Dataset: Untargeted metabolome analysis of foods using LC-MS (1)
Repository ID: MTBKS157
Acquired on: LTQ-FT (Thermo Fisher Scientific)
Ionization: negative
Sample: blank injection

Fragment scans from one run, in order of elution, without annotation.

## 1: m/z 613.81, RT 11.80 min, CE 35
540.92 999
560.31 560
576.74 368
570.04 325
567.83 321
471.11 300
582.72 270
525.92 259
555.92 246
399.06 241

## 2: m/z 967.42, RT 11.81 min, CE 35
885.38 999
807.09 366
949.30 257
811.53 113

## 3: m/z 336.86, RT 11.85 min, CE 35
292.95 999
262.94 623
273.98 248
308.97 234
190.91 233
289.81 128
146.83 96

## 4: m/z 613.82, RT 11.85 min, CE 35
568.44 999
595.99 937
599.04 756
187.87 635
590.88 482
604.14 353
494.93 291
556.68 288
576.97 283
569.57 282
585.04 155
570.94 145
431.33 115

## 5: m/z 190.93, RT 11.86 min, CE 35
146.91 999
173.03 26

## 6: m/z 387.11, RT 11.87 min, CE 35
341.14 999
369.06 95

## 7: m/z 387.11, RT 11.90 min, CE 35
341.16 999

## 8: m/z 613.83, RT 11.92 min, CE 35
569.82 999
590.34 894
389.08 499
551.90 454
604.60 373
585.78 310
545.75 308
584.71 237
554.05 152
568.05 142
577.28 132
552.90 117

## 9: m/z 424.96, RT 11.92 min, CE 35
381.09 999
378.87 647
402.29 528
424.94 403
334.93 317
406.94 302
349.11 235
365.16 230
381.95 73

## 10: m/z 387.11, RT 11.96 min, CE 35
341.16 999

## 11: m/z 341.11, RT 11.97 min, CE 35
178.95 999
294.97 934
296.85 493
100.93 199
112.89 186
142.94 150
322.91 133
131.22 87
313.11 79
298.00 76
119.17 68
250.88 35
124.89 33
215.23 28
160.99 26

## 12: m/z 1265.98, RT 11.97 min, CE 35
1105.98 999
906.26 126
1005.67 56

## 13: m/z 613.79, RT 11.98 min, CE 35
604.32 999
595.61 629
567.44 275
603.25 149
484.20 136
485.83 70

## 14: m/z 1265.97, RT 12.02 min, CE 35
1105.86 999
1006.11 519
906.22 286
805.47 224

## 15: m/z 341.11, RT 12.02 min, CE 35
178.95 999
323.05 731
296.87 595
298.12 311
112.95 278
295.02 203
130.94 197
119.02 163
321.74 156
331.49 146
278.71 122
160.89 89
323.90 83
142.93 79
340.85 69
155.03 40
173.02 34

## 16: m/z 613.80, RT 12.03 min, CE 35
568.19 999
583.03 527
587.05 463
595.48 451
501.45 265
597.95 240
596.09 238
467.42 237
567.07 234
604.83 218
540.95 201
549.60 182
523.65 141
605.83 136
587.99 99

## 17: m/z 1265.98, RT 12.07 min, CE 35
1106.03 999
1005.94 59

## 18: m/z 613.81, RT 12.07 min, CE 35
592.25 999
567.91 957
513.88 642
550.58 608
540.60 289
577.00 241
555.58 213
595.96 188
377.89 175
597.94 110

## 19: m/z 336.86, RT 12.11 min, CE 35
292.91 999
190.93 543
262.88 68
146.95 65
268.81 40

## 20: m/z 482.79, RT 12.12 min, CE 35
438.73 999
464.67 850
175.25 619
459.39 514
336.92 484
408.94 374
399.24 253
436.74 242
472.72 185
262.85 139
435.05 104
290.72 71
439.53 57

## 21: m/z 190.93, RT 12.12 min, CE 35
146.93 999

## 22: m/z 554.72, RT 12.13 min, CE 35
545.42 999
510.74 700
289.88 619
448.98 458
243.19 457
509.36 414
409.19 210
492.71 204
537.49 172
464.60 110
554.80 102

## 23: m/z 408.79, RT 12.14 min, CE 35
364.90 999
391.07 360
340.88 346
295.04 293
399.38 230
323.07 219
313.24 213
368.05 166
381.38 135
334.78 88
387.36 88
390.05 75
319.11 62
365.70 53
265.26 38

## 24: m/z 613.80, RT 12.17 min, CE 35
588.57 999
604.98 432
426.82 226
579.26 223
569.68 211
525.82 159
589.56 95
577.07 89
567.92 73

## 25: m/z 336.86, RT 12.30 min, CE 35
190.91 999
292.90 856
146.93 132
262.92 91
319.02 36
207.13 22
215.05 21

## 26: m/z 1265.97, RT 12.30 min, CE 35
1105.92 999
1006.14 166

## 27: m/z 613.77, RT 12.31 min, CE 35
553.05 999
557.86 828
568.86 724
567.64 668
582.35 562
595.34 318
585.70 275
520.95 203
501.91 157
523.89 123

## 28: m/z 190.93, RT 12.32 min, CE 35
146.91 999

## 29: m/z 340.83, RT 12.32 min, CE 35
296.90 999
294.79 603
322.89 480
340.84 51
245.76 49
312.84 45
284.10 39
252.92 37
190.83 30
284.80 28
248.97 21

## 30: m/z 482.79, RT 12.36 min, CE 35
473.85 999
337.05 907
415.17 700
439.20 660
459.28 615
392.88 492
437.16 373
474.58 323
420.00 220
397.36 211
225.88 157
464.78 146

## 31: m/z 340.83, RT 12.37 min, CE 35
296.89 999
322.83 365
294.57 194
190.81 58
179.16 52
287.12 41
341.04 38
295.22 34

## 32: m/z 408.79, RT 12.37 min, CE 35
364.93 999
390.88 386
340.72 309
279.03 257
346.62 170
313.24 152
353.08 150
208.80 148
334.82 106
389.99 97
400.41 82
363.12 66
318.98 49
394.81 48

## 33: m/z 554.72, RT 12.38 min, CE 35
510.64 999
536.97 721
531.07 527
408.13 442
508.67 442
480.90 441
545.22 360
524.28 294
532.87 218
525.30 218
527.14 195
497.70 185
535.83 109
486.65 98
554.90 60

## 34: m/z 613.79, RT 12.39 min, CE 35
595.71 999
604.45 869
467.83 787
569.02 423
485.32 210
433.15 201
529.86 117
525.49 107

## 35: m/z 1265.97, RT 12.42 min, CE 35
1105.85 999
1006.19 91

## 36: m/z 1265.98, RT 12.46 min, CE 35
1106.00 999
1005.96 125
1218.91 61

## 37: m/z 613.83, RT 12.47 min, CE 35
567.74 999
590.66 538
606.38 500
581.55 416
605.02 172
466.04 100

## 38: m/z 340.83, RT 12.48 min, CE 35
296.75 999
294.84 412
322.92 307
312.93 102
280.88 94
341.00 21

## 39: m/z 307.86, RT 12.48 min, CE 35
263.87 999
289.17 171
235.97 69

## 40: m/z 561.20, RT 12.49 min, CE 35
521.27 999
538.70 393
515.11 206
493.91 204
552.19 193
532.89 82
517.80 62

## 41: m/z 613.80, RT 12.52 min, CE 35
584.83 999
590.57 396
567.64 275
549.70 132
604.23 81
571.83 67
595.70 54
596.36 43

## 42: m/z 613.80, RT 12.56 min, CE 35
582.32 999
605.17 960
604.30 664
569.56 631
568.38 577
606.31 308
573.06 262
595.72 222
393.07 209
468.07 172
485.15 146
535.01 109

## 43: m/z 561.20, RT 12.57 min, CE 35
515.68 999
514.88 896
551.68 767
543.67 490
426.54 412
537.65 408
414.95 194
498.89 164

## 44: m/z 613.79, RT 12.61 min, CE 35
569.52 999
590.35 505
604.81 277
598.52 276
596.00 253
467.92 236
519.20 199
567.68 187
539.77 87
594.60 66

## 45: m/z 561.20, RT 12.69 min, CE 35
473.30 999
515.01 284
542.99 243
477.83 192
494.07 153
520.15 152
496.65 123

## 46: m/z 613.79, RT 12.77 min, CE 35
515.37 999
568.76 706
550.74 647
567.93 513
524.19 370
493.80 275
529.88 237

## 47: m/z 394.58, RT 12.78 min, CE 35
327.19 999
308.78 426
319.05 341
349.05 341
321.19 299
375.98 180
377.50 168

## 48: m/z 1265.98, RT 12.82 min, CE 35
1106.09 999
1173.97 120
906.30 98
1005.89 54

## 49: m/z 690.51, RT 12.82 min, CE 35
643.87 999
644.83 497
672.07 485
659.75 337
622.60 290
646.51 234
667.24 194
690.60 181
672.78 160
629.37 106
669.43 51

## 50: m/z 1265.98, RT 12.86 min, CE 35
1106.02 999

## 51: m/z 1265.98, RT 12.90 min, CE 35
1105.99 999
1005.99 172

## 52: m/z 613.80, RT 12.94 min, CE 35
567.75 999
563.38 930
584.43 776
590.30 571
583.57 484
469.60 365
613.89 260
416.28 201
566.82 166
595.62 137
533.81 128

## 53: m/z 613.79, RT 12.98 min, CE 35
569.07 999
605.30 507
590.24 429
539.82 407
581.18 351
595.58 346
569.94 198
367.31 179
604.02 136
598.90 105
476.97 80

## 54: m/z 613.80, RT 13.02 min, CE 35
567.85 999
605.96 561
539.84 515
596.51 479
598.79 284
570.80 259
593.69 245
584.97 213
555.75 209
551.90 100
538.20 94

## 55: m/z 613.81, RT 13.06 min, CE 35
523.85 999
590.69 854
595.92 826
567.82 594
597.81 497
592.27 243
598.97 193
581.07 185
580.34 170
568.81 163
582.19 119

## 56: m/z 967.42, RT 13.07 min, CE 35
806.92 999
829.97 505
934.98 235
742.27 128
921.63 98
944.24 84
830.73 84

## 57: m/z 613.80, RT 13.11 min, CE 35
567.67 999
571.10 926
577.60 815
495.61 632
595.16 609
592.95 305
605.46 277
558.80 226
591.24 148

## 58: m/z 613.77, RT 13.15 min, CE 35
590.53 999
604.25 713
604.91 674
567.74 656
595.88 619
567.01 532
569.86 520
605.70 438
531.93 283
539.93 206
275.08 184
345.94 155

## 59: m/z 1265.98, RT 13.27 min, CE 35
1106.03 999
1005.92 133

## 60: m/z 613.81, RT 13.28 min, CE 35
604.32 999
596.14 771
582.37 362
549.99 322
523.83 150

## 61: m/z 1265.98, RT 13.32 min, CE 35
1106.18 999
1005.86 267
1235.32 92

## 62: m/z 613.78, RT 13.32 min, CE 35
605.16 999
217.98 777
536.20 537
583.10 535
525.92 521
570.74 476
590.42 316
595.67 265
585.78 259
545.63 150

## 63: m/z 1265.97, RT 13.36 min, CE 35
1105.81 999
1006.35 433
470.26 89
1054.44 66
1106.43 48

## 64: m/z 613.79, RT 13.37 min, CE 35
582.71 999
567.95 761
525.86 672
590.34 398
551.78 318
595.93 204
523.99 113

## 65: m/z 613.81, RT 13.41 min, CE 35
579.38 999
523.98 898
526.15 803
605.74 743
555.83 626
586.28 605
613.72 469
539.72 454
567.84 416
595.72 244
552.02 87

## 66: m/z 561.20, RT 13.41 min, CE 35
503.67 999
476.99 601
539.26 488
542.82 406
514.80 381
515.80 377
470.80 340
552.01 299
509.62 280
397.04 279
392.15 270
513.63 245
508.80 223
409.88 209
516.83 184

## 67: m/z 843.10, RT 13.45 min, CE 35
820.85 999
796.29 220
752.99 154
798.33 141
787.48 109
735.73 67

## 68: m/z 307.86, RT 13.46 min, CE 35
263.79 999
289.88 98
217.97 32
235.95 26
260.84 25
262.83 21

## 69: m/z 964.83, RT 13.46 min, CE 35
909.34 999
936.18 928
919.99 863
913.13 549
877.81 419
910.87 384
907.74 219
943.41 138
820.60 129

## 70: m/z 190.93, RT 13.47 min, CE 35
146.81 999

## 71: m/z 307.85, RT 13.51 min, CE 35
263.78 999
261.07 47
205.70 32
261.83 27
289.09 25
290.13 20

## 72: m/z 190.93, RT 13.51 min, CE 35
146.83 999

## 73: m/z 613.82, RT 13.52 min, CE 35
539.69 999
523.80 819
570.12 734
582.77 699
305.89 534
568.16 429
596.42 370
308.14 299

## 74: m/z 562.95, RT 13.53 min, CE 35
517.99 999
477.93 809
535.65 550
253.19 536
491.34 500
539.07 464
472.90 462
519.82 443
518.87 384
533.10 359
540.13 341
471.91 265
516.99 264
488.71 239
563.31 210
271.46 203
419.92 176
416.52 163
